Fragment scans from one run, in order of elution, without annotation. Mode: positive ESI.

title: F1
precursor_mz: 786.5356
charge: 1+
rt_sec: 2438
mz_values: [769.5069, 440.3479, 439.3642, 330.1660, 316.2596, 312.1554, 302.1712, 299.2329, 298.2489, 284.1605, 231.0978, 213.0871, 202.2167, 195.0765, 186.0778, 185.0769, 184.0734, 114.1281, 86.0971, 72.0815]
intensity_values: [2, 8, 6, 15, 3, 13, 3, 9, 4, 3, 2, 6, 3, 2, 3, 15, 100, 2, 4, 7]

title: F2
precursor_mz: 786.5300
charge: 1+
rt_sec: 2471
mz_values: [440.3479, 439.3646, 330.1659, 316.2596, 312.1554, 302.1709, 299.2330, 298.2490, 284.1606, 213.0871, 202.2167, 186.0777, 185.0768, 184.0734, 72.0815]
intensity_values: [7, 5, 12, 3, 11, 3, 8, 3, 3, 4, 2, 2, 15, 100, 6]

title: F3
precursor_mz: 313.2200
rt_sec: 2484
mz_values: [313.2161, 285.2213, 257.1536, 187.0754, 149.0233, 92.0581, 91.0547]
intensity_values: [16, 3, 2, 3, 50, 3, 100]

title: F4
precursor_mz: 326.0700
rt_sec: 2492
mz_values: [326.0736, 311.0506, 310.0470, 297.0759, 281.0436, 98.9846]
intensity_values: [100, 5, 23, 4, 3, 2]

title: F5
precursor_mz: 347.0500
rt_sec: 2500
mz_values: [347.0533, 329.2110, 328.1986, 315.1954, 311.2004, 301.2163, 300.2029, 300.0322, 297.1848, 287.2007, 286.1884, 285.1849, 279.1746, 273.1848, 272.1726, 271.1692, 269.1895, 255.1743, 254.1616, 240.1821, 237.1636, 227.1793, 225.1636, 213.1637, 211.1482, 204.1101, 165.0546, 121.1014]
intensity_values: [64, 100, 10, 46, 14, 11, 6, 6, 28, 34, 18, 18, 4, 31, 6, 7, 6, 23, 4, 4, 10, 8, 5, 7, 16, 5, 7, 4]

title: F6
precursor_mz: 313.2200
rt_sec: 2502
mz_values: [313.2159, 295.2055, 285.2211, 239.1793, 187.0754, 173.1325, 149.0233, 92.0581, 91.0547]
intensity_values: [45, 3, 3, 2, 3, 4, 48, 3, 100]

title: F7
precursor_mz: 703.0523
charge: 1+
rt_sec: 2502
mz_values: [703.0505, 689.0327, 688.0296, 687.0285, 674.0442, 660.0331, 659.0270, 618.3828, 561.4880, 315.1953, 269.2109, 253.2161, 133.0859, 89.0603]
intensity_values: [92, 8, 100, 2, 3, 2, 11, 2, 4, 9, 2, 3, 3, 4]

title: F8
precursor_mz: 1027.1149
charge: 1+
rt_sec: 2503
mz_values: [704.0549, 703.0504, 702.0450, 689.0325, 688.0293]
intensity_values: [10, 100, 73, 4, 35]

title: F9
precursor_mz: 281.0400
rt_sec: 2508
mz_values: [263.2001, 258.0787, 253.1585, 240.0679, 168.0374, 167.0339, 151.0281, 150.0267, 149.0234, 101.0601, 95.0860, 58.0741, 57.0707]
intensity_values: [2, 24, 2, 7, 2, 3, 6, 98, 100, 3, 2, 8, 21]

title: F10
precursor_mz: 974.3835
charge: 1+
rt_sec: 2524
mz_values: [651.3245, 650.3210, 649.3254, 632.3110, 622.3246, 561.2738, 533.2784, 523.2038, 522.2010, 521.2049, 510.1647, 509.1663, 508.1863, 494.2060, 492.1541, 480.1911, 479.1589, 466.1748, 451.1635, 437.1120, 427.1635, 423.1688, 409.1533, 398.1370, 397.1535, 380.1265, 326.0742, 325.0707]
intensity_values: [6, 77, 4, 9, 5, 7, 8, 6, 100, 5, 70, 4, 15, 32, 9, 6, 10, 25, 15, 6, 8, 72, 16, 11, 10, 9, 5, 19]

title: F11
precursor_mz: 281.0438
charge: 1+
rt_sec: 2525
mz_values: [281.0444, 258.0787, 151.0281, 150.0268, 149.0234, 58.0741, 57.0707]
intensity_values: [100, 3, 3, 44, 42, 3, 9]

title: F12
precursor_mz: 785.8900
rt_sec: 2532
mz_values: [650.3204, 436.3166, 341.2432, 326.6645, 326.1653, 325.6638, 325.0699, 324.0626, 323.2325, 185.0766, 184.0732, 86.0970, 72.0815]
intensity_values: [3, 2, 2, 3, 5, 14, 4, 3, 5, 11, 100, 5, 4]

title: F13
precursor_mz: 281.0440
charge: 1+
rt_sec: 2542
mz_values: [281.0442, 263.2007, 258.0787, 240.0681, 239.1619, 168.0371, 167.0338, 151.0282, 150.0266, 149.0233, 111.1172, 109.1015, 97.1016, 58.0740, 57.0707]
intensity_values: [90, 3, 6, 4, 2, 2, 3, 7, 100, 97, 2, 2, 3, 9, 21]

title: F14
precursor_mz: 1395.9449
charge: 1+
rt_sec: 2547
mz_values: [800.5481, 784.5251, 783.5223, 782.5378, 765.5120, 654.4786, 485.2969, 457.3746, 440.3480, 439.3644, 344.1815, 326.1710, 316.2595, 316.1868, 308.1607, 299.2328, 298.2488, 298.1759, 280.1656, 273.2172, 256.1654, 231.0977, 213.0871, 202.2166, 195.0764, 184.2059, 184.0734, 114.1281]
intensity_values: [5, 3, 100, 35, 6, 4, 18, 9, 45, 32, 79, 48, 15, 16, 4, 35, 18, 11, 4, 4, 6, 6, 12, 10, 6, 3, 10, 5]

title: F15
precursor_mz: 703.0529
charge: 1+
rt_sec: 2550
mz_values: [703.0508, 689.0331, 688.0300, 687.0293, 675.0549, 674.0477, 673.0433, 660.0321, 659.0264, 618.3837, 561.4881, 325.6639, 318.6808, 318.1797, 317.6782, 315.1955, 270.2146, 269.2114, 184.0733, 133.0861, 89.0603]
intensity_values: [99, 8, 100, 4, 2, 5, 4, 2, 12, 3, 3, 2, 2, 13, 25, 12, 4, 2, 2, 4, 5]

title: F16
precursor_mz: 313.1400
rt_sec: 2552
mz_values: [149.0233, 91.0547]
intensity_values: [51, 100]

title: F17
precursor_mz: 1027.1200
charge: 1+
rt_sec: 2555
mz_values: [704.0546, 703.0507, 702.0451, 689.0325, 688.0295]
intensity_values: [11, 100, 81, 4, 34]

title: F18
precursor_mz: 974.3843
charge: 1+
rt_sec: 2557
mz_values: [651.3247, 650.3208, 649.3248, 632.3105, 622.3260, 606.3319, 561.2733, 533.2788, 522.2010, 521.2051, 510.1646, 508.1856, 494.2058, 492.1538, 490.2358, 480.1905, 466.1746, 465.1422, 451.1639, 437.1477, 427.1636, 423.1687, 409.1531, 398.1370, 397.1536, 384.1214, 383.1377, 380.1266]
intensity_values: [10, 100, 6, 11, 6, 5, 8, 9, 47, 4, 59, 54, 15, 7, 4, 21, 21, 5, 7, 9, 9, 35, 41, 5, 5, 6, 5, 4]

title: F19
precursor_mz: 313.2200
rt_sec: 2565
mz_values: [313.2160, 295.2056, 285.2212, 277.1951, 267.2106, 239.1793, 237.1637, 213.1638, 211.1481, 173.1325, 150.0267, 149.0233, 92.0581, 91.0547]
intensity_values: [13, 9, 6, 3, 5, 11, 2, 5, 2, 2, 2, 49, 3, 100]

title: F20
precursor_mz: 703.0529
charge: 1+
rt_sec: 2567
mz_values: [703.0504, 689.0324, 688.0296, 687.0337, 674.0472, 673.0447, 660.0325, 659.0268, 618.3823, 562.4916, 561.4889, 325.0702, 318.1798, 317.6779, 315.1955, 270.2143, 269.2110, 184.0732, 133.0860, 89.0603]
intensity_values: [100, 11, 99, 3, 3, 3, 3, 9, 4, 2, 6, 3, 6, 14, 9, 4, 4, 3, 4, 5]

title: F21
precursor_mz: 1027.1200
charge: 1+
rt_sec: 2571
mz_values: [704.0548, 703.0511, 702.0455, 689.0327, 688.0297]
intensity_values: [11, 100, 76, 4, 34]

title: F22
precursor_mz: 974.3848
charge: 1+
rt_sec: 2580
mz_values: [651.3253, 650.3209, 649.3248, 632.3102, 622.3253, 618.3842, 606.3321, 561.2739, 533.2780, 522.2012, 510.1647, 508.1859, 494.2054, 492.1544, 480.1907, 479.1606, 466.1749, 451.1638, 437.1479, 437.1123, 427.1638, 423.1689, 409.1531, 397.1532, 383.1394, 380.1262, 325.0708, 184.0734]
intensity_values: [7, 100, 7, 12, 7, 6, 5, 8, 8, 55, 64, 43, 19, 6, 19, 5, 25, 10, 9, 5, 9, 43, 34, 6, 5, 6, 10, 7]

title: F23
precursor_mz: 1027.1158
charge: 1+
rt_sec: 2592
mz_values: [704.0550, 703.0511, 702.0455, 689.0316, 688.0297]
intensity_values: [9, 100, 81, 3, 33]

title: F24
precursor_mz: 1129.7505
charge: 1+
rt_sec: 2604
mz_values: [521.3430, 520.3398, 502.3293, 184.0734, 104.1074, 86.0970]
intensity_values: [3, 57, 14, 100, 40, 3]

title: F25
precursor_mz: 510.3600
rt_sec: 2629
mz_values: [394.2125, 378.3235, 377.3200, 349.1908, 346.2124, 301.1909, 295.1440, 267.1491, 253.1951, 247.1440, 219.1492, 199.1440, 171.1168, 159.1168, 157.1012, 120.0810, 72.0815]
intensity_values: [8, 7, 100, 2, 9, 3, 11, 4, 3, 16, 6, 5, 3, 4, 2, 7, 3]

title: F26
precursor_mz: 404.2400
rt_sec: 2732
mz_values: [369.2061, 359.2216, 355.1904, 351.1957, 341.2111, 337.1797, 327.1954, 313.1795, 310.1882, 309.1848, 299.2006, 296.1729, 295.1693, 291.1743, 281.1900, 281.1539, 268.1776, 267.1743, 267.1385, 253.1589, 251.1430, 249.1638, 239.1794, 239.1431, 223.1481, 209.1326, 187.1119, 147.1168]
intensity_values: [30, 24, 20, 5, 23, 34, 45, 5, 4, 60, 53, 6, 88, 7, 8, 6, 6, 100, 7, 5, 5, 31, 21, 13, 6, 7, 6, 5]

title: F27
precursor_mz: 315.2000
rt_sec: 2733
mz_values: [297.1848, 284.0916, 279.2321, 273.1481, 273.1099, 269.1898, 259.0236, 227.1795, 227.1429, 199.1117, 188.1151, 187.1117, 150.0267, 149.0597, 149.0233, 92.0581, 91.0547]
intensity_values: [4, 33, 3, 3, 2, 16, 3, 2, 5, 4, 3, 100, 22, 28, 28, 34, 64]

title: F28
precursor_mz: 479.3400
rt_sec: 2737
mz_values: [461.2223, 443.2120, 435.2433, 433.2274, 424.1744, 423.1701, 418.1670, 417.2325, 411.1683, 410.1623, 406.1644, 405.1597, 393.1594, 392.1516, 390.1357, 379.1801, 377.1644, 375.1488, 374.1411, 361.1696, 351.1129, 266.1176, 222.0912, 214.1226, 198.0550, 158.0964, 83.0862, 69.0706]
intensity_values: [20, 3, 6, 5, 6, 46, 4, 3, 23, 100, 3, 19, 5, 6, 3, 7, 5, 8, 11, 5, 7, 7, 4, 7, 5, 10, 3, 4]

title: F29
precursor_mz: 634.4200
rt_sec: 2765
mz_values: [455.3563, 454.3526, 436.3422, 424.3422, 376.2234, 346.1759, 310.2741, 300.2898, 290.1500, 277.1547, 249.1597, 213.1596, 172.0968, 154.0863, 142.0863, 136.0758, 124.0759, 86.0970, 72.0815]
intensity_values: [4, 54, 27, 22, 2, 3, 4, 3, 3, 14, 9, 3, 14, 100, 42, 7, 8, 4, 4]

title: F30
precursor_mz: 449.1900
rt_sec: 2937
mz_values: [449.1857, 431.3160, 413.3047, 406.1264, 405.1233, 394.1266, 393.1231, 387.1140, 382.1265, 381.1231, 380.1151, 375.1133, 169.0859, 151.0754, 149.0233, 139.0754, 121.0651, 85.1018, 69.0707, 59.0612]
intensity_values: [100, 3, 13, 5, 11, 5, 52, 1, 1, 10, 3, 1, 2, 2, 1, 7, 1, 1, 1, 1]

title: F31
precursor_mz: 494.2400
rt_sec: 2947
mz_values: [465.2445, 452.1954, 451.1923, 450.1879, 438.1799, 437.1767, 436.1737, 426.1795, 425.1756, 424.1693, 423.1659, 419.1662, 409.1817, 407.1667, 397.1820, 396.1339, 395.1298, 394.1252, 383.1294, 382.1232, 381.1155, 380.1116, 369.1137, 368.1077, 367.1034, 341.1193, 340.1161, 69.0707]
intensity_values: [6, 8, 38, 12, 13, 62, 17, 10, 57, 100, 30, 7, 19, 8, 9, 6, 32, 21, 16, 19, 20, 9, 21, 30, 16, 13, 12, 9]

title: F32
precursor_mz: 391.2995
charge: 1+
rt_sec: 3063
mz_values: [391.2995, 373.2890, 335.1275, 267.1746, 265.1587, 247.1482, 167.0339, 150.0266, 149.0233, 114.0916, 98.9846, 83.0862, 71.0863, 69.0706, 57.0707]
intensity_values: [24, 5, 3, 2, 2, 2, 16, 3, 100, 2, 2, 2, 14, 4, 5]

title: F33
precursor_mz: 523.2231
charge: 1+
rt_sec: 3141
mz_values: [481.2930, 461.2224, 437.1494, 423.1698, 419.1387, 411.1689, 410.1624, 409.1545, 405.1599, 393.1597, 392.1516, 391.1438, 365.1644, 355.1068, 354.0998, 336.0891, 329.2475, 306.1124, 292.1331, 278.1174, 276.1024, 250.1223, 184.0735, 120.0447, 104.1074, 89.0602, 69.0707, 59.0500]
intensity_values: [3, 5, 3, 3, 30, 5, 24, 6, 8, 32, 5, 3, 5, 22, 100, 4, 19, 11, 7, 3, 3, 3, 9, 3, 3, 3, 3, 4]

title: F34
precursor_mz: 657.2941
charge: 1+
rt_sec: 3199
mz_values: [531.2214, 530.2177, 513.2106, 512.2073, 497.1830, 484.2121, 469.1885, 462.1503, 461.1473, 456.2168, 444.1405, 443.1367, 339.2894, 133.0861, 89.0603, 59.0500]
intensity_values: [2, 19, 11, 100, 4, 13, 4, 3, 26, 5, 5, 45, 5, 2, 4, 5]

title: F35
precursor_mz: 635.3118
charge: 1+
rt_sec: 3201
mz_values: [453.1801, 452.1730, 440.1715, 439.1652, 435.1703, 434.1621, 422.1623, 421.1547, 397.1183, 393.1599, 385.1180, 384.1104, 383.1027, 379.1071, 367.1079, 366.1002, 365.0923, 355.1074, 309.1357, 308.1278, 307.1202, 306.1121, 253.0733, 252.0655, 251.0578, 201.1152, 200.1071, 127.0756]
intensity_values: [6, 8, 16, 100, 5, 3, 5, 10, 3, 5, 24, 37, 28, 3, 6, 7, 4, 4, 4, 4, 10, 8, 13, 19, 4, 6, 12, 15]

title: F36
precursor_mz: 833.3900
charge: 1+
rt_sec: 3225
mz_values: [649.5164, 513.1550, 445.0915, 419.1133, 365.1022, 341.0655, 337.2737, 323.0556, 315.0862, 297.0757, 297.0395, 273.1484, 271.1327, 271.0964, 235.0965, 233.0807, 221.0809, 219.1016, 217.0860, 206.0895, 205.0860, 203.0703, 184.0733, 181.0496, 167.0340, 151.0390, 149.0231, 146.9819]
intensity_values: [4, 9, 17, 5, 6, 28, 4, 5, 11, 15, 6, 56, 13, 11, 68, 14, 6, 20, 39, 4, 100, 51, 24, 4, 31, 8, 4, 4]

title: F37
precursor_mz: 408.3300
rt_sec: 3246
mz_values: [408.3259, 391.2994, 391.1806, 390.1779, 389.1746, 347.1278, 334.1154, 333.1121, 322.1154, 321.1121, 69.0706]
intensity_values: [66, 2, 5, 59, 100, 3, 3, 7, 25, 59, 12]

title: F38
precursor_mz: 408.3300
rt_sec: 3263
mz_values: [408.3259, 391.2993, 391.1840, 390.3159, 390.1780, 389.2839, 389.1746, 381.3152, 363.3046, 347.1279, 335.1668, 335.1283, 334.1153, 333.1119, 324.1311, 323.1279, 322.1154, 321.1121, 283.1695, 267.1747, 265.1586, 251.0467, 188.1070, 95.0861, 83.0862, 81.0705, 69.0706]
intensity_values: [100, 3, 2, 1, 15, 1, 29, 1, 1, 1, 3, 1, 1, 2, 5, 12, 6, 15, 1, 1, 1, 1, 2, 1, 1, 1, 6]

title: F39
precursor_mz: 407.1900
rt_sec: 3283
mz_values: [407.1852, 390.1780, 389.2838, 389.1745, 379.1903, 351.1227, 347.1280, 335.1278, 333.1120, 325.1432, 324.1331, 323.1277, 322.1169, 321.1120, 69.0706]
intensity_values: [48, 6, 8, 100, 7, 3, 3, 2, 6, 9, 2, 27, 3, 50, 8]

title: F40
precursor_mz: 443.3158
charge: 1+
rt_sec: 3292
mz_values: [443.3141, 426.3084, 425.3049, 409.3102, 407.2946, 397.3102, 379.2997, 315.2317, 301.1798, 283.1694, 255.1745, 215.1431, 191.1067, 149.1326, 135.1170, 133.1014, 125.1327, 123.1170, 121.1015, 109.1015, 107.0860, 105.0704, 100.1125, 95.0861, 83.0862, 81.0705, 69.0706, 57.0708]
intensity_values: [74, 10, 100, 6, 35, 10, 17, 11, 21, 20, 11, 7, 7, 6, 6, 5, 19, 7, 6, 8, 8, 5, 7, 10, 30, 16, 60, 7]

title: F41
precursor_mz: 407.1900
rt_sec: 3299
mz_values: [407.1853, 390.1781, 389.2838, 389.1746, 379.1906, 365.1361, 351.1223, 347.1279, 339.1229, 333.1121, 325.1435, 324.1314, 323.1277, 322.1160, 321.1121, 283.1697, 277.1591, 265.1588, 239.1434, 225.1273, 123.1171, 121.1014, 107.0859, 95.0861, 83.0861, 71.0863, 69.0706]
intensity_values: [49, 9, 18, 100, 6, 4, 4, 3, 2, 5, 9, 3, 28, 4, 51, 2, 3, 2, 2, 2, 2, 2, 3, 2, 3, 2, 10]

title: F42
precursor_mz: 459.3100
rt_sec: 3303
mz_values: [459.3080, 441.2998, 425.3053, 423.2889, 419.0865, 414.3108, 407.2942, 317.1747, 315.2321, 299.1642, 283.1692, 281.1526, 271.1681, 201.1268, 191.1066, 189.0913, 149.1327, 147.1167, 125.1327, 123.1169, 121.1013, 109.1015, 107.0859, 95.0860, 83.0862, 81.0705, 69.0706, 57.0707]
intensity_values: [89, 32, 13, 25, 13, 10, 16, 21, 45, 12, 12, 11, 10, 10, 12, 13, 12, 13, 38, 12, 13, 17, 13, 19, 49, 36, 100, 15]

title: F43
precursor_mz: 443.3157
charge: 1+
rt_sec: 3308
mz_values: [443.3140, 425.3049, 424.2915, 407.2946, 397.3102, 379.2994, 315.2316, 303.2321, 301.1800, 283.1693, 273.1846, 255.1743, 215.1430, 207.1017, 163.1118, 147.1168, 145.1012, 133.1014, 125.1327, 123.1172, 121.1014, 109.1016, 107.0860, 95.0860, 83.0862, 81.0705, 69.0707, 57.0708]
intensity_values: [62, 83, 16, 69, 13, 17, 12, 14, 23, 28, 10, 15, 10, 13, 51, 11, 14, 10, 31, 10, 14, 14, 12, 17, 42, 23, 100, 12]

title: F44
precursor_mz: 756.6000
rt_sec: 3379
mz_values: [576.5363, 560.5398, 559.5284, 558.5245, 481.2917, 396.3470, 366.3365, 338.3051, 300.2897, 294.2792, 282.2788, 277.2713, 277.2552, 276.2685, 259.2420, 247.2418, 184.0734, 161.1325, 147.1171, 135.1168, 133.1014, 105.0702, 97.1017, 96.0812, 81.0705, 60.0452, 59.0500, 56.0503]
intensity_values: [3, 4, 2, 16, 4, 10, 4, 3, 19, 8, 3, 4, 3, 100, 20, 4, 75, 2, 3, 3, 3, 2, 2, 2, 3, 3, 2, 3]

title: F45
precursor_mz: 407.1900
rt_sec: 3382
mz_values: [407.1849, 390.1779, 389.2841, 389.1745, 347.1275, 333.1120, 322.1154, 321.1120, 283.1694, 163.1481, 83.0862, 69.0706]
intensity_values: [2, 7, 5, 100, 3, 7, 3, 59, 2, 2, 3, 12]

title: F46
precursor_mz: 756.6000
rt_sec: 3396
mz_values: [576.5351, 560.5403, 558.5243, 396.3471, 378.3364, 366.3369, 338.3054, 300.2896, 294.2791, 277.2721, 277.2534, 276.2685, 259.2419, 247.2423, 184.0734, 147.1169, 133.1013, 121.1015, 109.1015, 97.1016, 96.0812, 95.0860, 83.0862, 81.0705, 60.0452, 56.0503]
intensity_values: [5, 6, 16, 9, 3, 4, 3, 17, 8, 4, 2, 100, 19, 4, 31, 3, 3, 2, 2, 2, 2, 3, 2, 2, 4, 3]

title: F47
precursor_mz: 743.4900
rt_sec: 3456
mz_values: [603.5342, 602.5211, 601.5160, 440.3482, 299.2328, 298.2489, 256.1655, 243.1337, 202.2165, 184.0733, 114.1280, 95.0859, 86.0970]
intensity_values: [4, 7, 12, 3, 10, 4, 2, 2, 2, 100, 18, 2, 3]

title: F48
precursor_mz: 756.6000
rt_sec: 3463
mz_values: [601.5182, 576.5359, 560.5400, 558.5240, 396.3473, 378.3364, 366.3360, 338.3048, 300.2896, 294.2789, 277.2723, 277.2527, 276.2684, 259.2419, 247.2421, 184.0733, 161.1324, 147.1167, 135.1169, 133.1014, 109.1015, 96.0812, 95.0860, 81.0705, 60.0452, 56.0503]
intensity_values: [2, 4, 4, 18, 12, 2, 4, 3, 18, 7, 4, 3, 100, 18, 3, 46, 2, 3, 3, 3, 2, 3, 3, 2, 4, 3]

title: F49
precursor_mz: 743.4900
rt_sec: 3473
mz_values: [603.5341, 602.5215, 601.5162, 440.3481, 299.2328, 298.2488, 184.0733, 114.1280, 86.0970]
intensity_values: [3, 6, 12, 2, 6, 2, 100, 11, 3]

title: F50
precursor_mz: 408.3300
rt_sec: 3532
mz_values: [408.3258, 391.1901, 349.1433, 335.1275, 323.1276, 188.1070, 69.0706]
intensity_values: [88, 100, 14, 51, 93, 3, 17]

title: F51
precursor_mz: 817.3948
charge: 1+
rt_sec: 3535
mz_values: [392.1936, 391.1901, 349.1433, 335.1276, 323.1276, 184.0734, 69.0706]
intensity_values: [7, 100, 3, 15, 41, 2, 3]

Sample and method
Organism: Aspergillus nidulans
Acquired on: Q Exactive
Study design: Aspergillus nidulans wild type is compared with a strain in which the histone deacetylase RpdA is knocked down, to see how HDAC loss changes the secondary metabolome. Three biological replicates of each strain were extracted with organic solvent.
Preparation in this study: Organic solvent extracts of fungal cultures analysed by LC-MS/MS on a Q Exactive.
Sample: extract: organic solvent extract; genotype: wild type; strain: FGSC A4
Title: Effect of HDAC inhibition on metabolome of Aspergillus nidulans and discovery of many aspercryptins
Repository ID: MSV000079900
